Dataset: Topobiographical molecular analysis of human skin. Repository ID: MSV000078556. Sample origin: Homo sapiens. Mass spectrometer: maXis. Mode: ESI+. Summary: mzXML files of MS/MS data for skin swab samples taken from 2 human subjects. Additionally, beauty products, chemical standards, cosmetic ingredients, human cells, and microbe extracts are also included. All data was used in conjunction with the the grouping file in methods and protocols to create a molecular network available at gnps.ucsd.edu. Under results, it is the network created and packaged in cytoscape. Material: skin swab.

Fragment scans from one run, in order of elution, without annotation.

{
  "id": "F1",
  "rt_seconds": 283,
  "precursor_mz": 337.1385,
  "peak_mz": [106.039,109.099,113.992,135.076,149.130,154.087,164.115,165.123,178.998,179.880,189.159,193.159,195.134,217.995,219.124,226.113,246.099,251.172,256.962,257.067,261.161,283.166,293.037,293.221,305.794,325.130,335.215,335.285],
  "RelativeIntensity": [22.1,22.1,20.0,20.0,24.2,23.2,27.4,24.2,22.1,22.1,23.2,22.1,26.3,21.1,25.3,24.2,22.1,21.1,26.3,22.1,29.5,21.1,22.1,26.3,22.1,21.1,100.0,25.3]
}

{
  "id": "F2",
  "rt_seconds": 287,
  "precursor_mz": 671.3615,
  "peak_mz": [157.098,161.095,163.069,185.131,189.085,195.118,225.146,227.139,263.083,287.184,291.138,310.023,313.177,347.196,358.153,404.183,407.174,409.119,423.897,431.205,435.268,483.928,486.289,534.313,549.235,553.094,657.434,669.274],
  "RelativeIntensity": [4.7,5.8,6.2,9.6,4.7,4.7,4.9,8.3,7.2,5.6,4.9,4.9,6.6,5.5,5.1,5.1,4.9,4.7,6.2,5.8,6.2,4.7,5.1,4.7,4.7,4.9,5.1,100.0]
}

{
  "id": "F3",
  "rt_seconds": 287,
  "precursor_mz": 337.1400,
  "peak_mz": [95.048,107.083,115.075,117.071,123.079,130.908,131.080,135.083,143.107,145.100,147.071,153.077,168.139,169.117,180.975,183.099,193.131,262.068,264.141,279.152,285.292,286.135,291.138,293.051,293.219,303.203,335.217,335.285],
  "RelativeIntensity": [14.1,23.9,14.1,14.7,16.6,14.1,15.3,13.5,14.7,14.7,14.7,15.3,14.7,14.1,17.2,13.5,19.6,12.9,15.3,13.5,17.8,13.5,13.5,14.7,25.1,13.5,100.0,14.1]
}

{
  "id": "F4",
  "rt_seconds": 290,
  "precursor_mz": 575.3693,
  "peak_mz": [125.101,195.112,199.099,213.111,214.111,215.131,227.126,245.138,261.110,289.295,335.216,337.105,338.107,365.134,366.142,369.195,387.201,401.209,415.235,539.292,539.367,540.367,543.331,557.283,557.305,557.322,558.285,559.368],
  "RelativeIntensity": [8.1,8.8,7.9,13.1,8.8,7.6,10.0,7.2,16.7,7.2,24.1,100.0,9.8,30.1,12.4,11.7,15.3,13.1,18.9,8.1,12.9,10.3,7.6,9.3,8.4,8.4,8.4,8.1]
}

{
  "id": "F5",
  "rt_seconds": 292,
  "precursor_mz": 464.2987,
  "peak_mz": [105.069,117.068,119.085,141.090,147.116,148.121,207.137,208.142,227.132,259.150,267.157,285.168,327.179,387.201,388.206,461.254],
  "RelativeIntensity": [8.5,4.1,12.3,5.3,100.0,17.2,19.0,4.8,9.7,4.5,11.9,4.8,10.7,47.6,15.3,4.4]
}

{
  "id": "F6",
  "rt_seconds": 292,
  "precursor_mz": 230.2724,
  "peak_mz": [105.035,107.040,109.066,112.081,113.000,117.000,119.020,121.050,126.045,127.076,130.070,137.066,141.116,149.059,149.130,150.059,156.073,156.180,162.097,175.117,179.033,186.951,194.080,197.083,197.117,212.237,219.036,221.110],
  "RelativeIntensity": [36.5,30.2,38.1,33.3,34.9,63.5,31.7,44.4,33.3,34.9,31.7,100.0,34.9,100.0,33.3,33.3,30.2,33.3,31.7,39.7,36.5,33.3,31.7,31.7,31.7,38.1,34.9,42.8]
}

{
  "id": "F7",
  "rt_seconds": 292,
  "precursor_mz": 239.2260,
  "peak_mz": [93.071,95.085,105.032,106.036,107.086,111.115,118.859,123.038,127.118,133.103,147.080,147.116,151.147,160.002,163.045,163.075,164.077,175.151,177.101,193.095,196.091,197.033,211.208,218.095,223.169,223.205,226.101,232.114],
  "RelativeIntensity": [5.8,6.6,53.6,13.2,6.1,5.3,5.5,5.8,9.2,10.3,6.1,6.9,6.3,6.6,5.8,100.0,10.8,5.8,6.3,6.3,7.1,5.5,21.9,6.9,5.5,5.5,6.1,5.8]
}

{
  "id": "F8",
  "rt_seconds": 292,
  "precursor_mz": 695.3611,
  "peak_mz": [98.070,133.066,181.111,187.141,206.117,208.186,211.100,219.140,236.158,237.189,252.162,253.160,260.082,285.114,297.246,303.189,342.659,347.183,365.138,366.142,367.183,369.267,373.178,376.141,496.581,531.297,636.271,693.319],
  "RelativeIntensity": [51.0,45.1,45.1,51.0,47.1,49.0,49.0,82.4,52.9,47.1,49.0,47.1,51.0,45.1,80.4,52.9,49.0,47.1,100.0,45.1,45.1,60.8,45.1,52.9,47.1,52.9,47.1,49.0]
}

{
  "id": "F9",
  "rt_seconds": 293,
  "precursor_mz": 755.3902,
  "peak_mz": [105.071,107.051,117.069,131.085,141.068,143.085,145.098,154.077,171.112,193.103,195.114,207.113,209.130,245.074,253.157,313.176,395.183,450.248,455.209,515.222,604.147,671.178,703.385,719.397,751.369,752.386,753.284,753.395],
  "RelativeIntensity": [30.3,62.5,41.1,34.8,30.3,39.3,59.8,31.2,42.8,27.7,44.7,39.3,33.9,31.2,100.0,25.9,48.2,26.8,61.6,34.8,25.9,30.3,27.7,33.0,27.7,26.8,27.7,42.8]
}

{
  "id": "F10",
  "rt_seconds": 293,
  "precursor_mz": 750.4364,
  "peak_mz": [95.052,96.051,109.064,129.071,131.090,135.079,149.096,153.095,167.079,195.117,226.034,253.159,313.180,314.180,373.199,374.207,405.224,433.223,553.257,613.285,614.287,615.285,650.067,673.309,674.305,747.469,748.434,750.447],
  "RelativeIntensity": [14.5,14.5,15.1,18.3,15.6,25.3,17.2,15.1,14.0,17.7,15.1,46.2,18.8,31.2,22.6,19.9,18.8,15.1,18.8,100.0,25.3,19.9,15.1,28.5,32.3,15.1,14.5,17.7]
}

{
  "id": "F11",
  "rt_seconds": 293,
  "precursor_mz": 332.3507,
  "peak_mz": [98.982,105.034,105.071,109.098,111.085,120.998,124.088,131.149,149.060,150.061,176.984,177.072,177.101,209.954,210.098,227.158,253.104,255.044,262.187,265.212,270.281,279.230,288.194,294.281,296.143,330.108,330.222,330.302],
  "RelativeIntensity": [10.8,19.7,7.1,6.1,5.0,5.2,5.0,4.8,100.0,11.5,5.0,5.8,6.1,4.8,6.1,5.2,4.8,5.6,5.8,5.2,4.8,14.9,5.2,11.7,5.6,5.0,7.6,5.4]
}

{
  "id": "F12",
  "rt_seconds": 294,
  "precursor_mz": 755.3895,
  "peak_mz": [93.069,105.070,117.070,129.071,131.086,143.086,153.067,154.082,159.073,167.086,171.117,174.099,177.091,183.114,195.115,253.161,265.074,281.181,395.189,455.202,456.206,515.215,601.823,615.276,635.279,695.289,753.435,755.397],
  "RelativeIntensity": [34.1,44.7,43.5,61.2,77.6,91.7,37.6,48.2,40.0,48.2,34.1,34.1,55.3,47.0,100.0,71.8,40.0,32.9,34.1,70.6,41.2,71.8,40.0,42.3,45.9,36.4,54.1,38.8]
}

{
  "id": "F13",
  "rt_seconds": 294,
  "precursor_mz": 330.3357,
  "peak_mz": [95.085,98.983,105.035,106.039,110.061,139.109,141.066,141.128,149.060,150.061,157.084,161.053,176.105,177.101,181.076,189.066,207.043,218.131,233.203,235.123,251.198,264.266,277.222,280.263,283.026,293.169,294.277,295.286],
  "RelativeIntensity": [8.6,17.8,36.2,7.6,8.2,7.6,7.9,8.2,100.0,21.1,7.9,9.9,8.6,8.2,7.9,8.2,8.6,8.9,7.9,7.9,12.2,10.9,13.8,8.2,8.9,7.9,24.7,17.4]
}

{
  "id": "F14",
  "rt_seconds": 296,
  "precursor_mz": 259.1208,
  "peak_mz": [89.956,95.083,105.035,111.083,123.080,123.122,135.070,139.078,160.988,163.078,164.077,195.115,211.200,225.149,236.941,239.205,250.130,252.116,254.124],
  "RelativeIntensity": [72.4,68.9,89.6,79.3,68.9,72.4,72.4,72.4,79.3,65.5,58.6,100.0,48.3,68.9,68.9,75.9,86.2,68.9,79.3]
}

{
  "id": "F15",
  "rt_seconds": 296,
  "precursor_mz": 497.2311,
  "peak_mz": [93.071,117.063,142.838,145.098,151.118,183.100,195.137,209.119,235.114,235.169,240.088,261.108,262.110,271.191,294.031,295.145,307.184,332.116,340.187,349.192,382.146,409.203,445.292,447.287,455.160,461.290,494.220,495.294],
  "RelativeIntensity": [6.2,6.0,7.5,7.3,6.5,6.0,11.4,6.7,6.7,6.2,6.2,100.0,8.6,6.2,7.0,6.7,6.2,7.5,7.0,8.0,6.5,6.5,8.0,6.7,6.2,8.6,6.2,15.3]
}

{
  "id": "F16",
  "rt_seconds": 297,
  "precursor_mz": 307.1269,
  "peak_mz": [93.067,108.084,127.080,136.093,149.135,159.116,182.070,183.080,185.096,194.122,205.083,206.071,211.010,215.145,229.951,235.099,243.036,267.158,271.162,271.225,279.156,285.137,289.182,290.186,291.196,292.201,292.262,305.132],
  "RelativeIntensity": [28.6,25.3,25.3,28.6,26.4,25.3,26.4,29.7,25.3,25.3,29.7,28.6,25.3,27.5,26.4,25.3,26.4,27.5,41.8,25.3,26.4,25.3,39.6,29.7,100.0,34.1,25.3,37.4]
}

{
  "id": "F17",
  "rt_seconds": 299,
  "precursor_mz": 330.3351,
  "peak_mz": [95.087,105.033,136.072,149.059,150.062,151.091,171.097,189.109,204.069,236.097,237.091,245.177,247.098,249.112,251.197,262.251,264.265,275.198,277.215,290.148,294.280,295.220,295.280,311.216,312.148,312.260,322.669,325.730],
  "RelativeIntensity": [11.0,21.1,6.5,100.0,12.9,6.7,10.1,7.0,7.9,6.7,6.7,6.7,7.0,7.9,7.6,9.0,17.7,9.3,11.8,6.7,63.5,13.8,14.6,9.3,7.3,7.0,9.0,6.7]
}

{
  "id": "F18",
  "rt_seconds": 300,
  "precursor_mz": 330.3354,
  "peak_mz": [91.055,105.033,107.085,110.075,123.117,139.010,147.112,149.008,149.060,150.062,155.108,171.102,187.144,193.162,227.062,232.187,239.091,249.225,257.185,275.198,293.212,294.280,295.189,295.276,298.207,310.181,311.055,311.224],
  "RelativeIntensity": [5.3,5.3,6.2,4.7,4.7,4.7,5.6,4.7,100.0,6.0,4.5,16.7,6.0,4.7,4.9,5.1,4.7,6.6,4.7,6.2,5.8,12.6,7.7,7.5,4.9,4.7,6.2,4.9]
}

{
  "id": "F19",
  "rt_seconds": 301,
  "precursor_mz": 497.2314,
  "peak_mz": [113.062,119.094,143.103,199.056,199.160,211.154,224.940,228.196,231.062,233.080,246.112,251.216,261.108,262.112,271.171,295.179,313.175,321.174,343.177,359.083,379.217,405.407,445.298,463.254,463.312,494.322,495.252,495.283],
  "RelativeIntensity": [7.6,8.6,7.3,7.6,8.0,7.3,7.6,8.0,8.0,8.6,8.0,8.3,100.0,20.8,8.3,11.6,7.6,8.6,9.8,7.3,8.0,8.0,9.8,7.6,9.8,8.6,12.9,11.9]
}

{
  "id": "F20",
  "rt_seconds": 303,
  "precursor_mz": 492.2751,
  "peak_mz": [80.080,105.032,117.090,141.111,144.089,149.025,149.059,150.062,193.085,207.065,208.131,211.099,212.097,223.181,227.167,259.201,265.105,266.108,313.206,341.102,342.106,354.168,370.173,399.140,459.305,475.192,489.318,490.322],
  "RelativeIntensity": [5.4,41.0,48.9,4.8,5.2,12.5,100.0,8.1,42.8,8.3,5.0,12.3,8.7,5.0,8.7,5.0,10.8,5.4,5.0,39.3,7.9,5.6,5.2,6.4,6.7,11.4,5.4,5.0]
}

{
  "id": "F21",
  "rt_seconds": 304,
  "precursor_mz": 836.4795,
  "peak_mz": [105.071,119.084,125.060,155.084,167.087,168.092,178.081,183.114,193.102,195.122,207.121,321.175,339.198,357.206,377.188,399.224,421.195,459.237,481.219,537.274,579.270,639.298,699.321,700.319,701.319,721.284,759.357,760.349],
  "RelativeIntensity": [31.0,33.1,22.5,27.5,26.1,23.2,25.4,28.9,24.6,23.2,23.2,26.1,25.4,26.1,33.1,37.3,33.8,40.8,38.0,26.1,46.5,37.3,100.0,45.1,26.1,24.6,45.8,54.9]
}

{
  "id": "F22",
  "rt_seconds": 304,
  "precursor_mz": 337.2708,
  "peak_mz": [119.083,133.099,143.128,158.074,160.992,164.105,166.113,177.133,177.154,191.051,191.108,207.111,211.140,215.023,222.964,234.000,248.203,261.158,272.111,274.211,275.134,275.167,284.151,293.177,299.134,314.831,321.167,335.220],
  "RelativeIntensity": [36.7,43.3,41.7,46.7,33.3,35.0,38.3,35.0,35.0,35.0,36.7,38.3,50.0,40.0,36.7,35.0,36.7,35.0,46.7,36.7,40.0,61.6,40.0,40.0,40.0,35.0,70.0,100.0]
}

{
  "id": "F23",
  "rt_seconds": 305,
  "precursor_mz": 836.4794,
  "peak_mz": [95.048,123.081,131.088,154.076,155.082,155.113,157.099,166.078,181.102,193.096,195.118,213.123,221.133,239.143,239.177,279.172,297.189,399.226,459.240,481.228,541.254,579.278,699.330,700.321,759.334,760.349,833.526,834.392],
  "RelativeIntensity": [52.1,26.9,24.4,27.7,31.9,24.4,36.2,27.7,38.7,34.5,33.6,42.0,27.7,42.0,33.6,49.6,27.7,40.3,43.7,32.8,37.0,30.3,100.0,61.3,31.1,25.2,28.6,36.2]
}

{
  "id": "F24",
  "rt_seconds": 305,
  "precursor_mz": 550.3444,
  "peak_mz": [107.086,117.069,118.085,131.086,173.133,174.136,177.109,188.108,191.111,203.105,213.115,215.132,221.000,227.123,233.153,234.161,251.125,251.166,261.102,291.148,294.196,325.145,337.106,353.196,413.218,473.239,474.246,547.363],
  "RelativeIntensity": [19.5,14.1,8.6,25.2,72.2,17.9,8.0,8.3,9.6,8.0,8.6,10.2,8.3,8.6,100.0,15.0,8.0,11.5,8.0,10.2,8.3,8.3,8.3,11.5,20.8,90.1,33.2,13.1]
}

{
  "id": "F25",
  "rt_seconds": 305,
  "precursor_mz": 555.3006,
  "peak_mz": [105.070,107.088,116.060,117.072,120.089,125.064,131.084,133.093,143.102,145.102,213.142,223.128,227.128,233.154,259.224,261.103,270.176,317.177,319.199,331.222,341.236,435.189,453.223,475.247,495.220,496.217,503.339,539.365],
  "RelativeIntensity": [44.9,59.4,71.0,66.6,56.5,47.8,100.0,37.7,44.9,63.8,43.5,42.0,68.1,69.5,43.5,43.5,40.6,46.4,53.6,47.8,42.0,43.5,39.1,60.9,62.3,46.4,39.1,72.4]
}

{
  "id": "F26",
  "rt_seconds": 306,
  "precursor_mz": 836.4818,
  "peak_mz": [95.050,105.069,109.062,119.088,154.080,155.085,159.123,193.102,195.121,201.131,205.104,221.133,261.165,279.173,280.178,281.152,339.194,399.216,421.196,459.239,519.255,577.395,579.272,699.326,700.325,718.414,759.348,760.355],
  "RelativeIntensity": [27.8,21.7,21.1,19.4,26.1,20.6,18.3,20.0,22.8,18.9,21.7,32.2,20.6,51.7,19.4,26.1,21.1,22.8,40.6,33.9,28.3,17.8,16.7,100.0,27.2,17.8,32.8,26.7]
}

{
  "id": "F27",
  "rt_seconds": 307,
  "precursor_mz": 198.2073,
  "peak_mz": [93.069,97.966,98.911,107.082,111.117,115.960,119.085,127.074,133.990,135.945,141.102,143.088,144.060,157.101,160.992,164.077,165.085,194.948],
  "RelativeIntensity": [61.5,48.7,71.8,51.3,71.8,48.7,100.0,59.0,64.1,41.0,64.1,53.8,64.1,48.7,51.3,74.4,71.8,51.3]
}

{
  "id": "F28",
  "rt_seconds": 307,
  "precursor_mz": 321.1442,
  "peak_mz": [107.084,110.976,123.082,124.088,131.083,136.121,137.097,140.090,141.090,151.025,156.991,160.991,162.132,165.087,171.109,173.129,187.106,199.072,200.075,205.127,205.150,236.112,237.183,253.218,277.200,282.297,303.227,313.101],
  "RelativeIntensity": [21.0,25.0,25.0,21.0,25.0,25.0,21.0,22.0,23.0,27.0,29.0,26.0,22.0,22.0,23.0,22.0,27.0,100.0,62.0,24.0,25.0,27.0,23.0,24.0,24.0,28.0,36.0,22.0]
}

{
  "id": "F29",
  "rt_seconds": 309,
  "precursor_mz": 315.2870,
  "peak_mz": [105.035,105.069,108.055,109.105,132.094,136.121,137.097,137.134,148.882,149.059,173.063,177.093,187.092,195.098,209.147,210.092,212.083,245.105,252.273,268.262,270.284,277.219,279.203,279.232,282.280,291.036,296.218,300.286],
  "RelativeIntensity": [51.4,5.4,6.0,10.3,5.7,6.5,5.7,6.8,7.9,100.0,7.3,5.7,5.7,6.8,6.0,6.5,6.0,6.2,5.7,7.1,6.0,9.5,6.0,7.9,20.1,5.7,5.7,26.4]
}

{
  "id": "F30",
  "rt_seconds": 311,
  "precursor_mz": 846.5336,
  "peak_mz": [107.084,119.086,120.090,135.080,415.212,416.215,417.219,432.238,433.243,437.194,843.351],
  "RelativeIntensity": [8.8,41.3,5.2,8.5,100.0,25.1,4.8,27.0,7.1,52.1,6.3]
}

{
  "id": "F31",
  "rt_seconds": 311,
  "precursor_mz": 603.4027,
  "peak_mz": [107.084,109.100,125.096,153.093,205.079,227.126,228.137,261.109,288.289,337.108,365.134,366.137,367.152,397.223,398.223,399.238,406.164,415.232,416.236,417.243,434.193,465.367,549.308,567.316,568.320,585.326,586.330,603.394],
  "RelativeIntensity": [16.4,12.7,13.0,13.3,8.2,83.0,20.3,31.2,9.1,12.1,65.1,18.5,12.7,67.6,15.1,10.3,8.5,100.0,23.3,13.9,8.2,8.8,10.9,57.9,33.9,46.7,15.5,11.8]
}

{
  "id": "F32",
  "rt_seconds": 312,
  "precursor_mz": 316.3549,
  "peak_mz": [105.033,109.098,117.071,119.085,121.033,125.096,135.083,147.083,149.059,150.067,167.104,169.120,171.109,189.113,191.177,192.069,231.053,241.078,243.114,261.218,269.266,279.106,279.233,280.230,296.284,297.231,299.310,300.286],
  "RelativeIntensity": [28.0,4.2,4.2,5.2,4.8,4.8,5.0,4.1,100.0,13.3,4.4,4.4,4.1,4.4,4.6,4.2,5.0,4.2,4.4,5.7,4.4,4.4,7.2,5.2,6.1,6.5,4.2,4.4]
}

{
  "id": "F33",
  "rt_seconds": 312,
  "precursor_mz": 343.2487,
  "peak_mz": [95.086,105.033,106.036,109.102,111.077,119.086,131.085,148.088,163.075,164.077,165.084,171.100,173.134,175.109,185.112,189.110,209.119,209.165,223.080,228.097,228.118,233.091,246.789,324.274,325.202,327.235,336.220,341.064],
  "RelativeIntensity": [6.0,44.1,10.1,6.3,5.8,8.2,6.3,7.7,100.0,14.5,6.0,11.8,6.0,5.8,6.8,6.3,11.0,5.8,7.4,6.3,6.6,6.8,9.0,6.8,9.6,6.0,6.3,6.0]
}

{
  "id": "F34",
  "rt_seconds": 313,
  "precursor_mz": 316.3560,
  "peak_mz": [105.032,105.066,106.035,107.085,135.118,142.093,149.059,149.099,150.062,151.063,155.106,162.981,163.085,169.086,177.096,186.130,206.174,207.171,211.134,232.136,238.139,243.213,260.196,273.149,278.827,282.280,298.310,309.183],
  "RelativeIntensity": [74.6,7.9,13.6,6.7,11.7,6.7,100.0,6.7,14.3,7.9,7.6,7.3,7.6,6.7,7.3,7.3,8.6,7.3,7.3,7.6,8.3,7.3,8.3,8.6,8.9,7.3,11.7,7.6]
}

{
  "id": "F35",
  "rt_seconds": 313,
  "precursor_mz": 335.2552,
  "peak_mz": [94.046,105.035,128.064,131.977,137.136,141.017,147.042,149.060,150.059,151.069,153.097,157.091,161.007,163.106,171.028,173.091,197.008,198.090,201.036,207.131,255.168,260.946,284.174,301.198,307.228,319.960,333.165,333.202],
  "RelativeIntensity": [20.6,27.4,20.6,18.6,20.6,24.5,22.6,100.0,27.4,19.6,25.5,18.6,18.6,18.6,25.5,18.6,21.6,20.6,24.5,19.6,22.6,23.5,21.6,21.6,20.6,20.6,59.8,48.0]
}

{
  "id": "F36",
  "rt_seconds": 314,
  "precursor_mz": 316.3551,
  "peak_mz": [105.034,105.072,106.037,106.084,123.080,125.096,139.999,149.059,150.062,152.060,163.075,164.080,177.090,185.155,211.128,219.213,225.113,250.095,261.218,263.202,264.226,279.096,279.233,280.239,281.212,282.210,282.839,298.248],
  "RelativeIntensity": [63.4,5.9,13.1,8.7,5.9,6.6,6.3,100.0,13.8,6.6,77.2,9.6,8.2,7.3,6.3,6.6,6.3,6.3,8.4,16.2,5.9,5.6,19.3,8.4,44.6,13.8,8.9,7.5]
}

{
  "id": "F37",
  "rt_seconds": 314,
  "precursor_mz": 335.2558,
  "peak_mz": [101.006,105.030,106.037,117.076,119.020,138.998,149.060,149.096,150.062,171.099,177.046,182.151,185.112,191.142,194.114,195.009,205.088,209.076,217.054,246.137,247.070,248.021,253.050,259.204,275.197,277.242,295.258,319.221],
  "RelativeIntensity": [32.3,54.8,37.1,30.6,33.9,38.7,100.0,32.3,62.9,35.5,37.1,33.9,33.9,33.9,30.6,45.2,33.9,38.7,33.9,33.9,33.9,33.9,37.1,30.6,30.6,45.2,33.9,37.1]
}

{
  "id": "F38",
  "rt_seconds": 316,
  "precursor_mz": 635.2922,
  "peak_mz": [95.085,116.065,130.072,143.086,145.102,156.872,157.102,187.078,199.149,200.151,259.168,260.170,292.215,311.222,319.191,320.193,321.109,322.114,335.142,337.106,379.209,499.255,500.249,559.276,560.283,561.260,633.369,633.404],
  "RelativeIntensity": [14.1,12.0,11.6,15.3,18.6,11.2,16.1,12.0,24.0,15.3,79.7,30.6,12.0,11.6,25.2,23.1,98.8,22.3,16.5,26.4,13.6,15.7,18.2,100.0,31.4,11.2,26.9,13.2]
}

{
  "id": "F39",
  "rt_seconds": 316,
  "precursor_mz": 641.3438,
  "peak_mz": [91.054,107.085,115.052,117.070,128.062,133.104,142.080,143.085,145.102,146.110,154.095,157.101,193.137,199.042,199.082,199.145,200.150,204.115,218.078,221.163,226.033,320.193,343.204,397.220,419.214,581.269,639.247,639.337],
  "RelativeIntensity": [23.0,50.0,31.1,30.3,44.3,54.1,36.9,56.6,29.5,21.3,22.1,100.0,29.5,21.3,21.3,54.9,36.1,23.0,23.0,25.4,23.8,28.7,23.0,28.7,21.3,30.3,28.7,22.1]
}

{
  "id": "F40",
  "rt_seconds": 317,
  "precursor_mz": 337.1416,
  "peak_mz": [111.121,175.152,217.086,242.206,244.107,255.183,277.216,319.142,335.126,335.219],
  "RelativeIntensity": [4.1,5.0,4.3,4.1,4.1,4.1,5.3,4.1,4.6,100.0]
}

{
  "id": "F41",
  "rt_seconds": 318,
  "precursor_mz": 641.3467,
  "peak_mz": [91.053,93.072,117.070,119.081,121.103,129.071,131.079,143.083,145.099,155.061,157.107,158.105,199.147,200.149,259.169,261.098,293.206,329.209,331.190,335.215,337.104,365.121,562.292,581.255,582.270,638.386,639.262,639.296],
  "RelativeIntensity": [27.8,35.4,29.3,36.9,38.4,27.8,21.8,39.9,21.1,39.9,23.3,27.8,100.0,21.1,29.3,23.3,27.8,25.6,24.1,39.9,33.1,21.8,27.8,33.1,24.8,24.8,46.6,25.6]
}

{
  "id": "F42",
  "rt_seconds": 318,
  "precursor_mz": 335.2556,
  "peak_mz": [105.031,106.037,108.094,109.103,118.974,123.120,144.077,149.058,149.127,150.063,151.064,179.070,191.106,193.117,194.124,199.129,231.061,236.094,238.191,241.198,258.136,273.155,277.987,287.202,295.247,315.236,317.223,333.203],
  "RelativeIntensity": [42.3,51.9,48.1,44.3,40.4,46.2,40.4,61.6,75.0,73.1,51.9,46.2,42.3,50.0,48.1,38.5,42.3,48.1,50.0,42.3,44.3,40.4,40.4,46.2,46.2,44.3,40.4,100.0]
}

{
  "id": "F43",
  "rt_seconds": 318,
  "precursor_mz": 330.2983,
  "peak_mz": [105.016,105.033,105.071,106.041,109.037,129.065,137.099,141.085,149.060,150.062,155.108,161.093,161.128,185.133,188.069,195.095,195.144,203.978,211.135,211.177,221.118,227.020,240.104,277.215,278.221,282.100,293.213,295.227],
  "RelativeIntensity": [8.1,20.7,7.4,7.4,9.0,8.7,9.0,8.1,100.0,10.5,11.5,7.4,7.4,7.4,14.9,7.4,9.0,8.1,11.5,8.4,9.3,8.4,8.7,20.4,11.5,7.7,7.7,18.9]
}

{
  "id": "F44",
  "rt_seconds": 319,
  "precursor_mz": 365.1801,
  "peak_mz": [111.014,115.111,119.085,128.059,173.154,183.024,188.181,189.088,190.109,196.127,197.053,200.146,220.209,222.110,227.092,247.108,249.144,257.303,261.177,265.219,278.163,288.109,320.155,331.225,343.167,352.934,363.206,363.248],
  "RelativeIntensity": [21.0,47.4,27.4,22.1,23.2,24.2,21.0,21.0,26.3,28.4,21.0,24.2,22.1,22.1,22.1,23.2,21.0,24.2,21.0,21.0,21.0,27.4,27.4,21.0,26.3,24.2,100.0,24.2]
}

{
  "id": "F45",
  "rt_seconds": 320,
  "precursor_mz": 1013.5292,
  "peak_mz": [105.071,128.066,155.089,157.103,161.093,166.077,183.121,192.088,207.117,209.129,220.117,233.130,245.135,267.178,515.224,533.249,534.255,535.266,572.294,593.277,713.312,714.320,773.322,833.356,834.377,1009.463,1009.592,1010.452],
  "RelativeIntensity": [91.2,73.7,52.6,78.9,66.6,63.1,73.7,56.1,70.2,57.9,84.2,61.4,52.6,70.2,82.4,59.6,100.0,91.2,52.6,94.7,80.7,63.1,70.2,66.6,57.9,100.0,80.7,70.2]
}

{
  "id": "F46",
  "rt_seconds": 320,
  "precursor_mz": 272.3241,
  "peak_mz": [105.032,109.031,115.056,119.087,143.109,147.008,153.858,155.039,155.113,158.960,178.092,179.139,182.127,197.125,209.119,211.209,231.089,237.183,248.109,249.040,263.083],
  "RelativeIntensity": [56.4,56.4,48.7,61.6,48.7,53.9,51.3,48.7,56.4,58.9,66.6,48.7,53.9,56.4,48.7,58.9,58.9,100.0,61.6,48.7,48.7]
}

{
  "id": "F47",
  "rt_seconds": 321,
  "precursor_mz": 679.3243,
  "peak_mz": [105.034,107.040,139.106,167.117,231.134,240.005,284.185,291.165,308.296,334.098,337.104,338.107,351.169,362.164,362.326,363.215,365.135,365.196,365.257,366.140,378.219,399.225,485.513,522.769,523.235,525.218,534.814,677.406],
  "RelativeIntensity": [9.6,6.8,6.3,6.3,7.6,6.3,6.8,6.6,6.6,7.1,79.2,8.6,6.3,8.9,7.1,6.3,100.0,7.1,6.3,30.9,6.6,7.3,6.6,8.4,7.1,13.9,8.1,7.8]
}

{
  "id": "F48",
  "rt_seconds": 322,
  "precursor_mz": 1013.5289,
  "peak_mz": [95.052,131.086,143.083,167.083,169.098,171.112,177.917,180.091,181.101,194.105,254.162,269.150,273.167,301.099,313.198,391.223,409.219,572.284,593.265,713.319,714.320,773.344,813.369,834.356,871.404,932.429,1009.462,1010.476],
  "RelativeIntensity": [58.9,47.9,67.1,47.9,53.4,47.9,38.4,45.2,57.6,49.3,56.2,42.5,43.8,38.4,42.5,100.0,41.1,43.8,60.3,78.1,43.8,58.9,41.1,53.4,38.4,38.4,58.9,50.7]
}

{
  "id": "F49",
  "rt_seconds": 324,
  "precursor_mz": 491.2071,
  "peak_mz": [105.034,149.059,334.096,335.097,371.078,475.105,476.111],
  "RelativeIntensity": [11.7,16.6,100.0,9.7,9.3,19.4,5.5]
}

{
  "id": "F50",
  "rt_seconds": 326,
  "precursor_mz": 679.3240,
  "peak_mz": [145.102,149.064,337.105,338.108,365.135,365.239,366.141,367.132,475.254],
  "RelativeIntensity": [5.1,4.3,38.7,8.8,100.0,4.3,26.9,5.5,4.5]
}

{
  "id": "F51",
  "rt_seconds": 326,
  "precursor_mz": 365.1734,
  "peak_mz": [109.105,112.952,147.039,163.071,164.113,191.147,195.123,213.141,223.101,243.098,244.104,257.112,267.155,269.167,283.022,288.190,299.086,317.177,319.220,323.083,327.213,349.259,355.107,362.209,363.217],
  "RelativeIntensity": [63.3,76.7,76.7,60.0,63.3,76.7,63.3,66.6,80.0,60.0,63.3,63.3,50.0,76.7,93.3,70.0,66.6,83.3,100.0,46.7,63.3,56.6,70.0,70.0,56.6]
}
